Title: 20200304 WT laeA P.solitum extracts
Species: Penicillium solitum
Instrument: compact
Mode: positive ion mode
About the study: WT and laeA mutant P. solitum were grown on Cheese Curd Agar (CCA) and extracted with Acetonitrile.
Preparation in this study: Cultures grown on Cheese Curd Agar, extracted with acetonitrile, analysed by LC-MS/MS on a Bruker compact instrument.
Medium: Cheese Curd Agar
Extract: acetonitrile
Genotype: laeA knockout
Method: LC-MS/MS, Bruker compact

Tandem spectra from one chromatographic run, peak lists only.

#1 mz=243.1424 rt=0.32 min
95.0591;26% / 110.0737;35% / 111.0418;31% / 116.0718;85% / 127.0835;36% / 144.1071;54% / 162.1057;38% / 169.1349;40% / 173.0894;74% / 175.0616;72% / 185.1001;57% / 190.1193;47% / 201.0942;26% / 215.1195;100% / 216.1191;30% / 226.1175;29% / 232.1333;31% / 239.1478;48%

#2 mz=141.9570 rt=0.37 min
95.0294;8% / 96.0765;6% / 98.0957;49% / 98.9847;19% / 99.0447;30% / 100.0707;7% / 100.9333;7% / 100.9451;9% / 102.0557;100% / 103.0571;7% / 104.9492;7% / 114.0548;10% / 116.0813;7% / 118.9394;12% / 118.9673;6% / 126.9627;6% / 128.0716;23% / 128.9323;7%

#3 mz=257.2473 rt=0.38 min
102.0965;12% / 104.1089;14% / 109.9690;15% / 116.9942;13% / 124.0385;100% / 124.9971;44% / 125.0457;28% / 125.0672;15% / 128.9464;14% / 130.0915;15% / 132.9707;12% / 137.0626;14% / 144.0966;19% / 166.0814;16% / 167.1135;13% / 196.1199;20% / 209.0158;13% / 225.0354;12%

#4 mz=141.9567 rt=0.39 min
97.9702;85% / 98.0964;54% / 98.9862;45% / 99.0457;37% / 99.9520;22% / 100.0751;19% / 102.0573;100% / 109.0412;21% / 112.9551;17% / 113.9628;16% / 118.9390;24% / 122.9686;29% / 126.9469;16% / 128.0715;38% / 128.9423;18%

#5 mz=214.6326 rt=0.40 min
97.0753;11% / 112.0880;11% / 115.0894;28% / 116.0701;75% / 127.0865;23% / 130.0957;14% / 131.9290;100% / 131.9788;15% / 133.9251;36% / 142.0970;15% / 142.9542;13% / 149.9411;19% / 151.9330;29% / 158.0958;19% / 169.1265;13% / 175.1225;63% / 186.1122;12% / 195.1081;18%

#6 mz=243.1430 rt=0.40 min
110.0751;14% / 112.0882;23% / 115.0860;32% / 116.0705;35% / 127.0870;44% / 156.0618;13% / 169.1326;31% / 172.1064;16% / 173.0918;45% / 174.0936;10% / 180.0982;16% / 181.1021;13% / 185.1041;33% / 215.1127;100% / 216.1174;21% / 232.1401;57% / 239.1503;79% / 240.1520;12%

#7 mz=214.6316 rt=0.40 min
110.0742;16% / 115.0891;15% / 116.0696;57% / 120.9544;10% / 128.9503;14% / 130.0968;21% / 131.9311;61% / 133.9253;19% / 141.9564;12% / 142.1009;12% / 149.9372;30% / 151.9352;16% / 156.0745;11% / 158.0945;34% / 169.1362;15% / 175.1172;100% / 197.1191;11% / 198.1525;17%

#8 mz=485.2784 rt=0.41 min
112.0927;11% / 127.0840;23% / 136.0581;17% / 155.0818;37% / 169.1404;11% / 170.1096;9% / 173.1008;13% / 215.1121;13% / 223.0582;13% / 226.1521;22% / 298.0074;10% / 311.1783;9% / 320.2054;13% / 410.2450;11% / 411.2318;17% / 428.2515;29% / 468.2762;22% / 485.2812;100%

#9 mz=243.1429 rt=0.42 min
112.0891;30% / 113.0664;20% / 115.0857;38% / 116.0705;56% / 117.1040;26% / 127.0859;55% / 142.0959;16% / 156.0647;30% / 169.1332;58% / 172.1081;36% / 173.0940;71% / 175.1186;15% / 185.0998;37% / 197.1311;38% / 215.1156;100% / 232.1414;67% / 239.1474;96% / 240.1514;19%

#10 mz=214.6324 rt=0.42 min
95.0450;15% / 95.0636;17% / 113.9604;31% / 114.9704;31% / 116.0711;42% / 124.9669;19% / 127.0833;14% / 128.9470;14% / 128.9687;15% / 130.0976;50% / 131.9292;100% / 133.9272;27% / 149.9403;14% / 151.9338;36% / 154.0746;16% / 158.0919;38% / 173.9615;16% / 175.1167;77%

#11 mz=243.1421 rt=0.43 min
112.0883;57% / 115.0845;57% / 116.0715;24% / 127.0845;58% / 138.0741;19% / 142.0936;27% / 156.0710;19% / 169.1293;20% / 172.1085;17% / 173.0935;31% / 185.1000;45% / 197.1352;16% / 198.0816;17% / 215.1132;100% / 216.1188;24% / 232.1425;35% / 232.1787;16% / 239.1458;85%

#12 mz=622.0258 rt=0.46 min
227.1270;3% / 270.9219;3% / 328.8814;4% / 344.7776;4% / 402.9495;3% / 437.7444;4% / 454.0615;3% / 456.0117;4% / 477.9803;4% / 478.0146;6% / 478.9868;4% / 507.7667;3% / 509.0035;3% / 540.0076;18% / 541.0147;4% / 558.1476;3% / 559.0155;3% / 622.0305;100%

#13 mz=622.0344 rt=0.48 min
223.9970;3% / 227.1577;3% / 283.8459;3% / 290.0006;3% / 322.0562;3% / 329.9610;3% / 373.0247;4% / 441.8752;4% / 473.9094;3% / 476.0121;6% / 477.9753;8% / 478.0300;4% / 535.1207;3% / 540.0079;12% / 541.0082;5% / 558.0131;6% / 618.1832;3% / 622.0282;100%

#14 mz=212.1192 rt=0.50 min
95.0601;14% / 103.0548;15% / 108.9149;13% / 110.0695;100% / 111.0571;9% / 112.9783;9% / 115.9569;9% / 116.0661;10% / 127.9542;7% / 130.9296;8% / 131.9292;41% / 132.9245;7% / 134.0625;15% / 138.0516;7% / 140.9476;10% / 149.9393;9% / 152.9018;9% / 156.0657;9%

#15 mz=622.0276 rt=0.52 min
201.0393;2% / 256.0298;2% / 369.4106;2% / 413.9703;3% / 461.4389;2% / 476.0189;4% / 478.0395;2% / 540.0155;17% / 548.1516;2% / 558.0231;3% / 559.6147;2% / 608.0221;3% / 622.0302;100%

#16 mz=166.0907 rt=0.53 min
95.0469;4% / 102.0472;3% / 103.0547;100% / 104.0568;12% / 105.0442;4% / 107.0483;5% / 118.0640;4% / 119.0756;5% / 120.0453;3% / 120.0810;70% / 121.0812;9%

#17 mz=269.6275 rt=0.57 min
95.0590;5% / 98.0659;4% / 108.0560;6% / 110.0716;100% / 111.0740;5% / 127.0845;5% / 136.0625;11% / 136.0855;4% / 158.9689;4% / 160.9902;4% / 170.9115;14% / 180.9182;8% / 182.9745;5% / 188.8816;5% / 188.9277;5% / 210.8548;5% / 223.1519;5% / 229.0490;4%

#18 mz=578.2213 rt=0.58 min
102.0584;11% / 134.0513;8% / 187.1048;11% / 189.0852;31% / 201.1244;15% / 217.0816;100% / 218.0793;8% / 229.1201;25% / 245.0783;37% / 246.0828;13% / 263.0897;27% / 271.1441;12% / 281.1183;8% / 316.1579;24% / 346.1350;9% / 362.1630;15% / 382.2188;8% / 398.9149;9%

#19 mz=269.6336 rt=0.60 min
95.0628;13% / 96.0910;12% / 97.1013;13% / 110.0735;100% / 111.0763;13% / 112.0905;13% / 120.0811;24% / 127.0837;28% / 130.9918;14% / 136.0635;29% / 155.0880;13% / 156.0757;20% / 166.0597;24% / 178.1409;17% / 190.9752;13% / 206.8869;11% / 223.1604;21% / 253.0922;21%

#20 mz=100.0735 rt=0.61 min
95.9576;100% / 97.9346;65% / 97.9560;38%

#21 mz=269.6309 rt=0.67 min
95.0839;5% / 110.0704;100% / 111.0720;4% / 127.0868;7% / 136.0609;5% / 136.0807;4% / 138.0721;4% / 156.0763;12% / 166.0586;13% / 166.0813;4% / 178.1317;6% / 215.1497;6% / 223.1571;20% / 233.1395;4% / 234.1263;8% / 243.0432;4% / 251.1460;11% / 253.0926;6%

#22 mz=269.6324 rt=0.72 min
110.0718;100% / 111.0731;10% / 127.0867;11% / 138.0661;7% / 156.0892;7% / 166.0601;20% / 167.0633;3% / 178.1319;6% / 181.1101;4% / 183.1468;5% / 183.1738;2% / 188.8856;3% / 223.1541;10% / 223.1887;3% / 233.1397;5% / 234.1250;7% / 251.1515;11% / 253.0945;6%

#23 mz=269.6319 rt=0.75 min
110.0712;100% / 111.0729;8% / 127.0858;12% / 155.0798;4% / 156.0786;7% / 166.0614;23% / 167.0694;4% / 178.1326;3% / 181.1124;4% / 183.1686;5% / 190.1397;4% / 223.1557;12% / 233.1349;3% / 234.1225;17% / 235.1512;4% / 251.1496;18% / 252.1628;3% / 253.0880;15%

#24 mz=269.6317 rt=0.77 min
110.0708;100% / 111.0749;6% / 127.0855;13% / 138.0670;4% / 138.1070;2% / 156.0806;3% / 166.0610;17% / 178.1322;4% / 183.1503;3% / 223.1523;8% / 234.1194;5% / 251.1487;12% / 253.0951;11%

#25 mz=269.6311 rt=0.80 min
110.0716;100% / 111.0721;15% / 127.0870;13% / 134.0447;4% / 138.0652;8% / 155.0785;5% / 156.0741;7% / 161.1046;3% / 166.0619;19% / 178.1345;6% / 181.1097;3% / 190.1356;4% / 223.1524;11% / 233.1476;4% / 234.1228;7% / 251.1475;12% / 252.1487;3% / 253.0896;11%

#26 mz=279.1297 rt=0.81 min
100.0701;17% / 111.1163;6% / 113.9637;11% / 116.0741;16% / 119.0503;62% / 136.0764;100% / 137.0845;17% / 149.0289;9% / 154.8820;6% / 170.9123;22% / 175.9366;9% / 180.9104;14% / 188.9241;12% / 188.9492;7% / 190.9296;6% / 211.9418;8% / 247.1617;6% / 267.0027;8%

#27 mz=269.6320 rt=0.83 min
110.0714;100% / 111.0720;6% / 116.0370;5% / 127.0857;14% / 134.0445;3% / 138.0683;8% / 156.0751;4% / 166.0603;21% / 178.1353;6% / 181.1048;2% / 183.1525;5% / 190.1299;2% / 211.1416;3% / 223.1546;9% / 224.1583;4% / 234.1241;8% / 251.1500;12% / 253.0959;9%

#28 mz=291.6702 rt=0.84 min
95.0489;8% / 101.0793;10% / 110.0826;9% / 113.9604;11% / 115.9595;100% / 116.0704;13% / 116.9678;9% / 131.9762;8% / 133.9721;8% / 138.0763;9% / 147.9862;11% / 165.0735;9% / 173.0898;13% / 178.1027;8% / 198.1257;11% / 239.1455;10% / 252.9678;12% / 253.1274;12%

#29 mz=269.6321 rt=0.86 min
95.0597;3% / 110.0712;100% / 111.0743;8% / 127.0868;16% / 134.0496;3% / 136.0612;3% / 138.0696;3% / 155.0832;2% / 156.0772;9% / 166.0612;21% / 167.0607;3% / 178.1345;5% / 223.1544;14% / 224.1644;3% / 234.1274;7% / 251.1513;10% / 252.1546;4% / 253.0953;5%

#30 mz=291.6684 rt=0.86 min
113.9630;10% / 115.9611;100% / 127.0831;19% / 129.1003;7% / 133.9694;22% / 137.9658;8% / 141.1024;7% / 162.9266;7% / 169.1050;16% / 173.0914;14% / 175.9962;8% / 178.9950;7% / 186.9389;7% / 200.1703;7% / 208.9832;9% / 216.8714;8% / 239.1450;10% / 252.9772;8%
